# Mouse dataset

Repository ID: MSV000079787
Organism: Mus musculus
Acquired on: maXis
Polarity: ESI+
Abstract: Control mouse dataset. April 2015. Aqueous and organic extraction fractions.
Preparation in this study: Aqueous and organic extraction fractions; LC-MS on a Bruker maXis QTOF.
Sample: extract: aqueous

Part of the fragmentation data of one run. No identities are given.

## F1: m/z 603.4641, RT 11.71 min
319.1968 (113), 321.2094 (677), 322.2127 (164), 337.2062 (99), 338.2112 (75), 339.2194 (999), 340.2229 (244), 347.2210 (214), 357.2290 (245), 365.2319 (117)

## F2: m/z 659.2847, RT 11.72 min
238.0618 (77), 327.2327 (71), 337.2752 (96), 339.2135 (77), 347.2214 (70), 353.2380 (144), 359.2020 (52), 365.2320 (130), 620.7551 (56), 659.2846 (999)

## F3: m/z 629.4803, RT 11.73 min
136.9222 (265), 177.9478 (313), 195.9579 (379), 347.2241 (983), 348.2299 (235), 365.2366 (999), 366.2388 (215), 523.2775 (248), 541.2776 (263), 571.3783 (456)

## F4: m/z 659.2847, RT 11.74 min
321.2150 (128), 327.2207 (111), 336.1696 (189), 339.2215 (130), 347.2228 (275), 348.2316 (137), 357.1967 (108), 377.2390 (214), 391.1765 (113), 659.2856 (999)

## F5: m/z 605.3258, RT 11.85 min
104.1103 (201), 136.9239 (213), 184.0718 (724), 319.1895 (209), 321.2089 (861), 322.2132 (313), 339.2219 (999), 340.2241 (333), 357.2330 (572), 505.2501 (325)

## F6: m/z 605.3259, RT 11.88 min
177.9506 (249), 184.0746 (561), 195.9598 (251), 258.1118 (196), 321.2078 (845), 322.2107 (157), 339.2213 (999), 340.2208 (182), 357.2328 (175), 523.2709 (158)

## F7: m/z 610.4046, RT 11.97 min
155.0091 (211), 164.9139 (176), 173.0170 (182), 184.0735 (695), 327.2252 (999), 328.2350 (184), 425.3961 (605), 426.4004 (239), 495.1729 (142), 608.4610 (299)

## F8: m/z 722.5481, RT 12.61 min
146.9793 (186), 184.0731 (920), 185.0757 (127), 463.2943 (130), 520.5039 (215), 539.5228 (103), 542.4922 (999), 543.4951 (153), 666.4814 (756), 667.4858 (233)

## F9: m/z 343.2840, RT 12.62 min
116.9940 (73), 117.9582 (73), 121.0979 (82), 124.9995 (300), 140.9841 (74), 184.0728 (999), 264.2686 (936), 265.2718 (152), 266.2700 (105), 313.2124 (67)

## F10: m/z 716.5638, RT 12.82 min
184.0726 (999), 185.0751 (91), 252.2686 (144), 264.2673 (452), 265.2693 (159), 272.2563 (89), 282.2797 (134), 518.4918 (236), 573.4866 (127), 574.4831 (94)

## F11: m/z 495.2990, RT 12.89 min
103.0479 (48), 147.1204 (47), 184.0699 (216), 184.1052 (40), 187.9080 (48), 237.0290 (40), 316.1748 (41), 345.1674 (40), 345.1932 (49), 495.3004 (999)

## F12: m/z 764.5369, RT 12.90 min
146.9793 (60), 184.0730 (999), 185.0777 (89), 282.2799 (54), 337.2723 (130), 338.2736 (52), 582.5538 (52), 621.4878 (80), 623.5010 (539), 624.5024 (144)
